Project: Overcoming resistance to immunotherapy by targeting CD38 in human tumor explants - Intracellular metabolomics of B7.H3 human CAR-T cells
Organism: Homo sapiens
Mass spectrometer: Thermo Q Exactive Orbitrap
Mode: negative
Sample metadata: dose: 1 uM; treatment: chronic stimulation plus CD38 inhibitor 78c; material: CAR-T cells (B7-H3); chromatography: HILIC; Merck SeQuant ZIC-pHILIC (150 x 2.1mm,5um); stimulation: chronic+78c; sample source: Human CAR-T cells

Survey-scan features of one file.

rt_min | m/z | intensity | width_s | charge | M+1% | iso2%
5.83 | 400.868 | 1.9e5 | 22 | - | - | -
5.85 | 371.974 | 1.7e5 | 68 | - | - | -
5.87 | 344.975 | 1.9e5 | 56 | - | - | -
5.89 | 198.040 | 6.3e5 | 67 | - | - | -
5.89 | 171.041 | 1.9e5 | 14 | - | - | -
5.91 | 111.020 | 3.4e5 | 16 | - | - | -
6.00 | 145.052 | 1.1e6 | 5 | - | - | -
6.00 | 121.052 | 9.9e5 | 5 | - | - | -
6.00 | 171.067 | 7.6e5 | 5 | - | - | -
6.00 | 133.052 | 6.3e5 | 5 | - | - | -
6.00 | 131.036 | 6.0e5 | 5 | - | - | -
6.00 | 135.056 | 6.0e5 | 5 | - | - | -
6.00 | 163.062 | 5.9e5 | 5 | - | - | -
6.00 | 148.051 | 5.7e5 | 5 | - | - | -
6.00 | 122.036 | 5.6e5 | 5 | - | - | -
6.00 | 157.051 | 5.4e5 | 5 | - | - | -
6.00 | 118.041 | 5.3e5 | 6 | - | - | -
6.00 | 159.067 | 4.6e5 | 5 | - | - | -
6.00 | 175.062 | 4.3e5 | 5 | - | - | -
6.00 | 136.101 | 4.2e5 | 16 | - | - | -
6.00 | 206.067 | 4.1e5 | 35 | - | - | -
6.00 | 136.051 | 3.6e5 | 5 | - | - | -
6.00 | 198.078 | 3.4e5 | 5 | - | - | -
6.00 | 162.067 | 3.1e5 | 6 | - | - | -
6.00 | 189.078 | 3.1e5 | 6 | - | - | -
6.00 | 186.078 | 2.9e5 | 7 | - | - | -
6.00 | 147.067 | 2.9e5 | 6 | - | - | -
6.00 | 150.067 | 2.4e5 | 5 | - | - | -
6.00 | 214.073 | 2.4e5 | 5 | - | - | -
6.00 | 267.073 | 2.4e5 | 18 | - | - | -
6.00 | 172.062 | 2.2e5 | 8 | - | - | -
6.00 | 108.020 | 2.2e5 | 7 | - | - | -
6.00 | 160.051 | 1.9e5 | 5 | - | - | -
6.00 | 210.078 | 1.7e5 | 11 | - | - | -
6.00 | 215.067 | 1.6e5 | 13 | - | - | -
6.02 | 112.988 | 3.1e5 | 7 | - | - | -
6.02 | 347.061 | 1.4e5 | 66 | - | - | -
6.10 | 71.014 | 6.4e5 | 47 | - | - | -
6.18 | 275.088 | 1.5e5 | 19 | - | - | -
6.20 | 390.067 | 2.5e5 | 30 | 1 | 27 | -
6.22 | 277.056 | 2.1e5 | 27 | - | - | -
6.24 | 391.032 | 4.6e5 | 25 | - | - | -
6.24 | 187.041 | 3.5e5 | 21 | - | - | -
6.24 | 319.030 | 2.2e5 | 41 | - | - | -
6.24 | 349.058 | 1.5e5 | 13 | - | - | -
6.24 | 353.036 | 1.4e5 | 33 | - | - | -
6.26 | 364.052 | 1.2e6 | 28 | - | - | -
6.26 | 99.009 | 1.1e6 | 39 | 1 | 5 | -
6.26 | 106.041 | 1.0e6 | 5 | - | - | -
6.26 | 172.025 | 8.4e5 | 39 | 1 | 6 | -
6.26 | 132.056 | 7.5e5 | 5 | - | - | -
6.26 | 112.988 | 7.4e5 | 28 | - | - | -
6.26 | 301.020 | 7.1e5 | 37 | 1 | 14 | -
6.26 | 145.052 | 6.9e5 | 5 | - | - | -
6.26 | 121.052 | 5.0e5 | 5 | - | - | -
6.26 | 148.051 | 4.0e5 | 5 | - | - | -
6.26 | 204.970 | 3.6e5 | 57 | - | - | -
6.26 | 163.062 | 3.6e5 | 5 | - | - | -
6.26 | 171.067 | 3.4e5 | 5 | - | - | -
6.26 | 136.051 | 3.3e5 | 5 | - | - | -
6.26 | 159.067 | 3.2e5 | 5 | - | - | -
6.26 | 177.040 | 2.6e5 | 19 | - | - | -
6.26 | 100.004 | 2.5e5 | 68 | - | - | -
6.26 | 150.067 | 2.3e5 | 5 | - | - | -
6.26 | 175.062 | 2.3e5 | 5 | - | - | -
6.26 | 154.998 | 2.1e5 | 41 | - | - | -
6.26 | 118.041 | 2.0e5 | 5 | - | - | -
6.26 | 381.031 | 2.0e5 | 29 | - | - | -
6.26 | 147.067 | 1.7e5 | 7 | - | - | -
6.26 | 354.960 | 1.6e5 | 35 | - | - | -
6.26 | 363.037 | 1.6e5 | 21 | - | - | -
6.26 | 270.942 | 1.6e5 | 61 | - | - | -
6.26 | 217.016 | 1.5e5 | 13 | - | - | -
6.26 | 182.988 | 1.5e5 | 70 | - | - | -
6.26 | 130.041 | 1.4e5 | 6 | - | - | -
6.28 | 190.035 | 7.8e5 | 34 | - | - | -
6.28 | 203.082 | 5.7e5 | 16 | 1 | 11 | -
6.28 | 161.009 | 4.9e5 | 40 | - | - | -
6.28 | 228.993 | 3.6e5 | 32 | - | - | -
6.28 | 208.985 | 1.6e5 | 42 | - | - | -
6.30 | 347.025 | 9.3e5 | 26 | - | - | -
6.30 | 383.046 | 8.2e5 | 28 | 1 | 15 | -
6.30 | 189.004 | 6.1e5 | 44 | - | - | -
6.30 | 102.019 | 2.3e5 | 35 | - | - | -
6.32 | 226.996 | 1.1e6 | 33 | - | - | -
6.32 | 346.041 | 1.5e5 | 27 | - | - | -
6.34 | 355.051 | 3.0e5 | 33 | - | - | -
6.34 | 192.023 | 2.7e5 | 36 | - | - | -
6.34 | 390.981 | 2.3e5 | 36 | - | - | -
6.35 | 201.088 | 7.5e5 | 16 | - | - | -
6.35 | 289.037 | 4.1e5 | 21 | - | - | -
6.35 | 148.043 | 3.6e5 | 19 | - | - | -
6.35 | 320.062 | 2.7e5 | 34 | - | - | -
6.35 | 302.051 | 2.2e5 | 29 | - | - | -
6.35 | 185.009 | 1.9e5 | 53 | - | - | -
6.35 | 346.084 | 1.8e5 | 19 | - | - | -
6.35 | 447.089 | 1.4e5 | 25 | - | - | -
6.35 | 347.042 | 1.4e5 | 6 | - | - | -
6.39 | 153.054 | 1.4e5 | 20 | - | - | -
6.39 | 348.029 | 1.4e5 | 26 | - | - | -
6.41 | 209.030 | 2.4e5 | 34 | - | - | -
6.41 | 365.054 | 1.7e5 | 32 | - | - | -
6.43 | 292.030 | 1.5e5 | 40 | - | - | -
6.67 | 127.003 | 1.9e5 | 36 | - | - | -
6.67 | 286.973 | 1.4e5 | 39 | - | - | -
6.69 | 246.981 | 2.9e5 | 50 | - | - | -
6.71 | 173.001 | 2.5e5 | 14 | - | - | -
6.75 | 159.015 | 1.4e5 | 43 | - | - | -
6.78 | 367.040 | 2.5e5 | 37 | - | - | -
6.80 | 155.001 | 1.1e6 | 78 | 1 | 3 | -
6.82 | 99.006 | 7.6e5 | 47 | - | - | -
6.82 | 236.004 | 2.4e5 | 27 | - | - | -
6.84 | 254.015 | 1.0e6 | 31 | - | - | -
6.84 | 340.924 | 3.5e5 | 35 | 1 | 21 | -
6.92 | 255.012 | 2.2e5 | 30 | - | - | -
6.94 | 270.101 | 4.1e5 | 62 | - | - | -
6.94 | 181.009 | 3.5e5 | 36 | - | - | -
6.94 | 127.003 | 2.9e5 | 18 | - | - | -
6.94 | 276.931 | 2.6e5 | 89 | - | - | -
6.94 | 305.023 | 2.4e5 | 28 | - | - | -
6.94 | 346.974 | 1.7e5 | 33 | - | - | -
6.94 | 387.026 | 1.6e5 | 26 | - | - | -
6.96 | 257.986 | 3.0e5 | 21 | - | - | -
6.96 | 223.019 | 1.7e5 | 30 | - | - | -
6.96 | 280.957 | 1.6e5 | 42 | - | - | -
6.98 | 231.978 | 2.5e5 | 19 | - | - | -
6.98 | 174.992 | 1.9e5 | 22 | - | - | -
7.00 | 213.088 | 9.9e5 | 15 | 1 | 10 | -
7.00 | 307.066 | 8.0e5 | 10 | 1 | 13 | -
7.00 | 217.002 | 2.2e5 | 15 | - | - | -
7.02 | 134.049 | 6.1e5 | 5 | - | - | -
7.02 | 285.072 | 4.0e5 | 13 | - | - | -
7.02 | 320.062 | 3.9e5 | 10 | - | - | -
7.02 | 324.033 | 2.8e5 | 6 | - | - | -
7.02 | 411.040 | 1.8e5 | 10 | - | - | -
7.02 | 451.072 | 1.5e5 | 21 | - | - | -
7.04 | 117.019 | 9.4e5 | 9 | - | - | -
7.04 | 243.061 | 9.2e5 | 8 | - | - | -
7.04 | 369.007 | 6.3e5 | 10 | - | - | -
7.04 | 271.056 | 4.9e5 | 7 | - | - | -
7.04 | 338.099 | 3.3e5 | 9 | - | - | -
7.04 | 140.035 | 2.5e5 | 19 | - | - | -
7.04 | 141.006 | 2.4e5 | 6 | - | - | -
7.04 | 363.020 | 2.2e5 | 12 | - | - | -
7.04 | 270.072 | 2.1e5 | 7 | - | - | -
7.04 | 337.066 | 2.1e5 | 8 | - | - | -
7.04 | 336.081 | 2.0e5 | 8 | - | - | -
7.04 | 218.067 | 1.9e5 | 9 | - | - | -
7.04 | 435.077 | 1.9e5 | 9 | - | - | -
7.04 | 264.096 | 1.9e5 | 7 | - | - | -
7.04 | 344.025 | 1.6e5 | 6 | - | - | -
7.04 | 327.083 | 1.6e5 | 9 | - | - | -
7.04 | 147.056 | 1.6e5 | 8 | - | - | -
7.04 | 459.088 | 1.5e5 | 6 | - | - | -
7.04 | 184.061 | 1.5e5 | 46 | - | - | -
7.06 | 274.056 | 1.1e6 | 23 | 1 | 20 | 9
7.06 | 146.046 | 1.1e6 | 6 | - | - | -
7.06 | 331.067 | 1.0e6 | 16 | - | - | -
7.06 | 182.093 | 9.4e5 | 8 | - | - | -
7.06 | 311.051 | 8.6e5 | 7 | - | - | -
7.06 | 156.030 | 8.2e5 | 6 | - | - | -
7.06 | 254.078 | 7.4e5 | 9 | - | - | -
7.06 | 152.035 | 6.7e5 | 7 | - | - | -
7.06 | 251.003 | 6.3e5 | 7 | - | - | -
7.06 | 88.988 | 5.7e5 | 17 | - | - | -
7.06 | 547.151 | 5.4e5 | 5 | - | - | -
7.06 | 214.035 | 5.4e5 | 7 | - | - | -
7.06 | 377.072 | 4.6e5 | 12 | 1 | 19 | 24
7.06 | 227.067 | 4.5e5 | 8 | - | - | -
7.06 | 83.014 | 4.3e5 | 16 | - | - | -
7.06 | 202.072 | 4.1e5 | 8 | - | - | -
7.06 | 221.066 | 3.8e5 | 8 | - | - | -
7.06 | 328.067 | 3.7e5 | 6 | - | - | -
7.06 | 73.029 | 3.6e5 | 10 | - | - | -
7.06 | 303.052 | 3.6e5 | 5 | - | - | -
7.06 | 387.056 | 3.6e5 | 8 | - | - | -
7.06 | 343.028 | 3.4e5 | 6 | - | - | -
7.06 | 213.040 | 3.4e5 | 14 | - | - | -
7.06 | 377.036 | 3.1e5 | 6 | - | - | -
7.06 | 256.046 | 3.1e5 | 13 | - | - | -
7.06 | 170.009 | 3.0e5 | 16 | - | - | -
7.06 | 170.993 | 2.9e5 | 13 | - | - | -
7.06 | 199.072 | 2.8e5 | 8 | - | - | -
7.06 | 121.040 | 2.7e5 | 15 | - | - | -
7.06 | 225.051 | 2.6e5 | 10 | - | - | -
7.06 | 125.035 | 2.5e5 | 9 | - | - | -
7.06 | 167.046 | 2.5e5 | 13 | - | - | -
7.06 | 313.067 | 2.5e5 | 8 | - | - | -
7.06 | 172.061 | 2.4e5 | 7 | - | - | -
7.06 | 529.141 | 2.4e5 | 5 | - | - | -
7.06 | 265.045 | 2.1e5 | 13 | - | - | -
7.06 | 294.082 | 2.1e5 | 7 | - | - | -
7.06 | 240.051 | 2.0e5 | 15 | - | - | -
7.06 | 469.070 | 2.0e5 | 6 | - | - | -
7.06 | 184.025 | 2.0e5 | 16 | - | - | -
7.06 | 298.056 | 1.9e5 | 12 | - | - | -
7.06 | 253.046 | 1.8e5 | 10 | - | - | -
7.06 | 429.078 | 1.7e5 | 6 | - | - | -
7.06 | 250.007 | 1.7e5 | 5 | - | - | -
7.06 | 220.082 | 1.7e5 | 8 | - | - | -
